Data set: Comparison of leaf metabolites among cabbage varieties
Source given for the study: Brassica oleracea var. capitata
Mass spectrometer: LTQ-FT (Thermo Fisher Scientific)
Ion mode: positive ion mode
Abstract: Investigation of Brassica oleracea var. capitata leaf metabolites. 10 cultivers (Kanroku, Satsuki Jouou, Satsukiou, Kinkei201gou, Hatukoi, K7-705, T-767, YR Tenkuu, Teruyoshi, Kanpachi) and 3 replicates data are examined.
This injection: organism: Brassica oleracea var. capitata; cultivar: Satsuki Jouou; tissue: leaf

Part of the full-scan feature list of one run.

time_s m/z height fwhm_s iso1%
1240 610.296 1.3e4 19 -
1240 812.419 1.1e4 38 -
1240 223.498 6.7e3 32 -
1242 224.185 1.6e4 13 -
1242 236.186 9.3e3 16 -
1242 143.117 7.4e3 18 -
1242 611.262 5.4e3 32 -
1244 418.011 2.5e4 7 -
1244 418.019 2.4e4 9 -
1244 382.029 2.1e4 11 -
1244 609.234 8.3e3 36 -
1247 381.035 2.0e4 11 -
1247 1123.599 9.0e3 64 -
1249 266.232 4.4e4 45 -
1249 541.280 2.2e4 29 -
1249 224.185 1.7e4 10 -
1252 610.274 1.7e4 34 -
1252 198.185 1.1e4 18 -
1254 249.206 1.4e4 11 -
1258 308.112 2.3e4 7 -
1258 1104.705 9.7e3 17 -
1258 1102.624 7.3e3 66 -
1258 207.159 7.2e3 15 -
1258 540.593 6.0e3 31 -
1261 473.201 2.0e4 9 -
1261 142.097 1.0e4 38 -
1263 381.035 2.8e4 29 -
1263 223.503 8.5e3 58 -
1263 377.047 8.2e3 58 -
1263 381.027 6.0e3 15 -
1265 249.206 1.7e4 8 -
1265 294.263 1.5e4 30 -
1267 198.185 1.4e4 44 -
1267 540.603 9.5e3 44 -
1269 573.192 3.4e4 9 -
1269 556.165 2.3e4 9 -
1269 382.029 2.1e4 16 -
1269 369.118 1.7e4 17 -
1269 202.090 1.4e4 9 -
1269 1101.733 7.2e3 16 -
1269 376.021 4.8e3 15 -
1271 224.185 2.0e4 14 -
1271 493.116 1.9e4 50 -
1271 611.262 7.8e3 31 -
1274 380.040 1.2e4 31 -
1274 610.305 9.5e3 35 -
1276 266.232 4.3e4 13 -
1276 1146.752 2.9e4 162 -
1276 810.938 1.5e4 181 -
1276 309.997 1.0e4 84 -
1276 391.284 1.0e4 27 -
1280 610.273 1.6e4 31 -
1280 1118.764 9.0e3 65 -
1282 1495.804 1.4e4 93 -
1282 195.088 9.2e3 84 -
1284 469.353 5.1e4 44 -
1284 386.147 3.0e4 9 -
1284 378.017 4.8e3 38 -
1287 381.035 2.7e4 15 -
1287 1147.756 2.2e4 105 -
1287 551.852 1.6e4 124 -
1287 308.000 1.5e4 27 -
1287 610.296 1.1e4 11 -
1287 609.234 8.2e3 26 -
1287 1123.720 6.8e3 27 -
1289 819.414 9.0e3 26 -
1289 235.174 5.1e3 20 -
1292 212.118 2.8e4 8 -
1292 626.279 6.8e3 17 -
1294 199.029 1.0e4 24 -
1294 551.332 7.0e3 13 -
1295 224.185 1.6e4 75 -
1295 812.419 1.3e4 28 -
1297 1102.623 9.1e3 56 -
1300 239.211 5.3e3 19 -
1302 607.265 1.1e4 63 -
1304 758.250 2.0e4 8 -
1304 308.000 1.0e4 17 -
1306 517.155 3.0e4 8 -
1306 515.179 2.9e4 6 -
1306 469.339 8.0e3 140 -
1306 267.236 6.4e3 13 -
1309 834.407 1.1e4 34 -
1309 223.506 8.5e3 20 -
1311 811.400 2.1e4 45 58
1311 309.997 1.1e4 56 -
1311 1118.764 8.0e3 43 -
1311 376.020 5.0e3 29 -
1314 266.232 4.6e4 34 -
1314 382.029 2.3e4 44 -
1314 249.206 1.7e4 38 -
1314 810.954 1.0e4 51 -
1318 198.185 9.1e3 9 -
1318 142.097 8.8e3 16 -
1318 324.206 8.8e3 23 -
1320 657.266 6.4e3 8 -
1322 1101.735 9.1e3 29 -
1322 239.212 8.5e3 40 -
1322 143.118 6.4e3 35 -
1324 469.353 5.0e4 54 -
1327 249.206 1.5e4 32 -
1329 267.235 6.5e3 8 -
1334 164.020 1.3e4 14 -
1334 379.029 1.1e4 69 -
1334 360.150 9.0e3 34 -
1334 818.396 7.1e3 41 -
1336 381.035 2.7e4 56 -
1336 382.029 1.7e4 23 -
1338 266.232 4.7e4 84 -
1338 1495.788 1.6e4 158 -
1338 551.853 1.5e4 39 -
1338 641.270 1.4e4 48 -
1338 626.278 6.1e3 31 -
1341 380.022 2.0e4 188 -
1341 142.097 1.1e4 36 -
1341 818.369 6.8e3 21 -
1343 308.000 1.3e4 39 -
1343 294.264 1.0e4 18 -
1343 611.263 6.5e3 49 -
1345 382.029 2.1e4 18 -
1345 811.440 9.0e3 94 -
1347 195.087 8.1e3 76 -
1349 727.363 9.8e3 33 -
1351 1123.614 6.3e3 25 -
1355 493.116 2.1e4 15 -
1355 1119.771 7.3e3 22 -
1357 726.359 3.1e4 93 -
1357 224.185 1.9e4 68 -
1357 611.214 6.0e3 23 -
1359 142.097 1.4e4 24 -
1359 198.185 1.3e4 47 -
1359 207.158 6.6e3 15 -
1361 310.067 3.1e4 6 -
1361 496.125 2.4e4 10 -
1361 1102.622 8.1e3 89 -
1361 377.047 6.2e3 20 -
1362 249.206 1.6e4 15 -
1362 1118.763 7.2e3 14 -
1364 495.114 2.2e4 51 -
1364 610.274 1.8e4 122 -
1364 493.117 1.8e4 14 -
1364 469.339 6.2e3 20 -
1364 469.106 5.7e3 7 -
1366 381.035 2.7e4 45 -
1366 360.150 8.7e3 35 -
1371 834.407 1.1e4 27 -
1375 306.095 3.7e4 12 -
1375 306.091 2.9e4 12 -
1375 914.348 1.1e4 10 -
1377 323.121 5.1e4 10 -
1377 323.117 3.6e4 10 -
1377 411.139 2.7e4 9 -
1377 811.903 1.9e4 34 -
1377 249.206 1.9e4 20 -
1377 306.100 1.7e4 8 -
1377 309.997 1.4e4 66 -
1377 540.593 1.1e4 21 -
1377 612.187 9.9e3 21 -
1377 223.513 9.7e3 17 -
1377 681.129 7.6e3 12 -
1379 1123.598 1.2e4 53 46
1379 378.017 8.6e3 47 -
1381 613.211 9.6e3 25 -
1381 469.338 7.3e3 18 -
1381 551.330 5.8e3 21 -
1384 320.113 1.6e4 15 -
1384 609.234 6.1e3 15 -
1388 551.853 1.6e4 36 -
1388 377.032 1.5e4 185 -
1390 382.029 2.1e4 36 -
1392 818.396 6.5e3 17 -
1395 235.173 9.6e3 53 -
1395 199.029 8.1e3 11 -
1395 810.955 6.8e3 57 -
1397 1363.511 3.3e4 7 78
1397 773.288 1.5e4 9 -
1397 249.206 1.5e4 18 -
1397 1118.763 8.5e3 74 77
1399 532.182 3.7e4 7 -
1399 353.133 3.2e4 9 -
1399 425.596 2.3e4 7 -
1399 1187.531 2.3e4 9 131
1399 336.106 1.9e4 7 -
1399 611.215 7.4e3 11 -
1400 391.045 3.0e4 9 -
1400 818.366 4.8e3 26 -
1402 142.097 1.3e4 24 -
1404 336.107 4.8e4 9 -
1404 381.035 3.1e4 34 -
1404 382.029 2.0e4 16 -
1409 469.339 1.0e4 21 -
1409 239.212 7.9e3 41 -
1409 1118.795 7.8e3 43 -
1409 811.439 6.9e3 35 -
1409 1124.596 6.4e3 29 -
1411 811.900 9.2e3 29 -
1413 382.029 2.1e4 21 -
1413 195.088 7.4e3 23 -
1415 492.207 3.7e4 8 -
1415 607.264 1.3e4 22 -
1417 742.219 3.7e4 9 -
1417 142.097 1.4e4 24 -
1417 810.955 7.2e3 29 -
1419 742.287 1.3e4 11 -
1419 1141.656 8.7e3 22 -
1419 540.593 7.8e3 17 -
1419 379.044 7.3e3 15 -
1419 378.017 5.7e3 15 -
1422 223.514 8.8e3 11 -
1424 380.022 2.1e4 51 -
1426 324.207 9.2e3 28 -
1426 143.118 5.9e3 20 -
1430 811.919 3.5e4 294 -
1430 391.284 9.2e3 61 -
1430 811.454 6.3e3 33 -
1433 377.046 7.4e3 9 -
1433 376.020 7.1e3 29 -
1436 810.372 5.3e4 1536 -
1436 493.117 2.0e4 198 -
1436 309.997 1.3e4 16 -
1438 381.035 2.8e4 9 -
1438 382.029 2.2e4 25 -
1438 249.206 1.7e4 51 -
1438 198.185 1.4e4 33 -
1438 612.289 1.0e4 38 -
1438 772.227 7.4e3 13 -
1440 559.339 6.4e3 21 -
1442 142.097 1.1e4 15 -
1442 540.604 8.1e3 34 -
1444 540.592 1.0e4 15 -
1446 609.233 8.6e3 63 -
1446 613.212 8.5e3 17 -
1449 309.997 9.3e3 11 -
1453 381.035 2.5e4 30 -
1453 142.097 1.2e4 19 -
1453 834.406 1.1e4 8 64
1453 223.516 8.1e3 17 -
1453 1124.608 6.2e3 22 -
1455 903.292 3.2e4 9 -
1455 249.206 1.5e4 37 -
1455 1144.386 1.3e4 11 -
1455 469.347 8.1e3 88 -
1457 308.000 1.9e4 58 -
1457 224.185 1.8e4 56 -
1457 380.038 1.4e4 18 -
1462 199.029 9.2e3 73 -
1462 1119.765 7.8e3 40 -
1462 1120.641 7.7e3 15 -
1462 810.955 6.8e3 24 -
1468 726.326 7.9e3 24 -
1472 457.290 2.5e4 11 -
1472 142.097 1.1e4 15 -
1475 381.035 2.6e4 16 -
1475 235.186 5.6e3 37 -
1477 309.997 1.4e4 20 -
1481 382.029 2.3e4 61 -
1481 610.274 1.8e4 72 -
1481 611.263 5.8e3 15 -
1485 812.418 1.5e4 52 -
1485 611.215 8.0e3 22 -
1490 266.232 5.0e4 189 -
1492 224.185 2.1e4 19 -
1496 470.356 3.0e4 320 -
1496 1121.730 1.6e4 35 -
1496 1147.756 1.6e4 26 -
1501 381.035 2.7e4 19 -
1501 224.185 1.7e4 48 -
1501 613.212 6.7e3 24 -
1503 249.206 1.8e4 17 -
1503 198.185 1.5e4 39 -
1503 834.908 1.1e4 35 -
1503 360.150 8.9e3 65 -
1503 726.327 4.9e3 13 -
1505 308.000 1.3e4 77 -
1505 1120.657 5.9e3 24 -
1509 309.997 9.1e3 17 -
1511 978.262 5.1e4 11 49
1511 142.097 1.0e4 13 -
1511 609.233 6.6e3 37 -
1514 738.215 2.1e4 9 -
1514 528.624 1.6e4 9 -
1520 1132.740 6.2e3 37 -
1520 236.177 6.2e3 31 -
1522 540.946 5.2e4 31 -
1524 378.039 4.3e4 131 -
1524 811.439 8.4e3 22 -
1529 1102.620 9.7e3 24 -
1531 948.256 2.4e4 15 52
1531 379.029 1.3e4 153 -
1531 812.419 1.3e4 19 -
1531 657.265 8.5e3 32 -
1533 380.022 1.9e4 102 -
1533 380.014 6.0e3 20 -
1537 818.396 1.0e4 26 -
1537 199.029 9.1e3 20 -
1537 1119.767 8.6e3 56 -
1537 378.017 6.4e3 26 -
1540 382.029 2.1e4 37 -
1540 610.211 1.9e4 22 47
1540 1147.756 1.6e4 28 -
1540 469.347 1.1e4 70 -
1540 241.074 5.8e3 17 -
1544 381.035 3.2e4 21 -
1544 978.322 2.6e4 11 56
1544 324.207 1.0e4 42 -
1546 551.853 1.7e4 57 -
1546 391.284 9.8e3 33 -
1550 224.185 1.8e4 19 -
1550 142.097 1.0e4 28 -
1553 834.407 7.6e3 11 -
1555 612.207 2.3e4 156 -
1555 143.118 5.7e3 19 -
1557 376.021 6.8e3 16 -
1559 1146.753 2.1e4 54 -
1561 810.874 4.3e4 1405 -
1561 1118.764 1.1e4 32 -
1563 610.295 1.4e4 18 -
1563 223.527 1.2e4 23 -
1563 379.043 1.1e4 15 -
1563 266.235 4.5e3 17 -
1568 381.035 2.6e4 26 -
1568 541.280 2.0e4 18 -
1568 843.453 1.2e4 24 -
1568 1102.620 8.7e3 102 -
1570 249.206 1.9e4 37 -
1570 811.902 1.1e4 33 -
1570 640.285 9.1e3 54 -
1572 1104.704 9.3e3 56 -
1572 726.326 7.2e3 48 -
1574 811.878 7.2e3 52 -
1576 380.037 1.5e4 21 -
1576 142.097 1.3e4 22 -
1576 1133.740 9.3e3 41 -
1576 195.087 8.8e3 22 -
1576 1120.649 7.0e3 29 -
1579 382.029 2.2e4 15 -
1581 223.530 9.8e3 11 -
1581 1119.765 7.3e3 15 -
1583 469.339 8.2e3 224 -
1583 540.928 7.3e3 41 -
1585 224.185 2.7e4 18 -
1585 378.017 8.0e3 64 -
1587 249.206 1.5e4 16 -
1587 235.185 6.4e3 13 -
1589 818.913 2.5e4 17 -
1589 308.000 1.4e4 43 -
1589 609.233 8.1e3 50 -
1589 239.212 7.7e3 35 -
1589 143.118 5.8e3 11 -
1592 224.185 4.4e4 15 -
1592 541.281 1.7e4 28 -
1592 142.097 1.0e4 19 -
1594 382.029 1.9e4 17 -
1594 812.419 1.2e4 34 -
1596 818.366 5.8e3 20 -
1598 1495.785 1.4e4 132 -
1598 819.415 7.2e3 18 -
1600 978.323 4.9e4 9 45
1600 379.034 2.2e4 15 -
1600 737.194 1.7e4 9 -
1600 1118.794 8.1e3 16 -
1600 241.074 6.0e3 11 -
1602 142.097 1.0e4 13 -
1602 379.044 7.4e3 28 -
1605 382.029 2.0e4 9 -
1607 1119.766 8.5e3 53 -
1609 559.341 8.4e3 18 -
1611 843.455 1.0e4 26 -
1613 377.032 1.5e4 108 -
1615 381.035 3.1e4 46 -
1615 707.218 2.9e4 10 -
1618 541.281 2.0e4 71 -
1620 811.901 1.9e4 48 -
1620 142.097 1.5e4 42 -
1620 610.296 1.4e4 29 -
1625 381.035 2.7e4 35 -
1625 493.116 1.5e4 72 -
1625 391.284 1.2e4 28 -
1627 249.206 1.6e4 28 -
1629 198.185 1.0e4 18 -
1629 611.276 6.8e3 8 -
1633 810.954 8.0e3 162 -
1639 308.000 1.5e4 78 -
1639 241.074 9.0e3 39 -
1641 199.029 1.1e4 51 -
1641 611.263 6.8e3 129 -
1642 613.211 1.0e4 19 -
1644 610.274 2.3e4 249 -
1644 224.185 1.7e4 15 -
1644 379.046 6.5e3 35 -
1647 737.228 4.8e4 9 -
1647 495.114 2.4e4 77 -
1647 1123.719 1.1e4 31 -
1650 379.029 1.1e4 46 -
1652 198.185 1.1e4 19 -
1652 236.185 1.1e4 60 -
1652 1124.601 9.6e3 13 -
1652 143.118 8.3e3 13 -
1654 540.593 7.8e3 112 -
1656 382.029 2.3e4 49 -
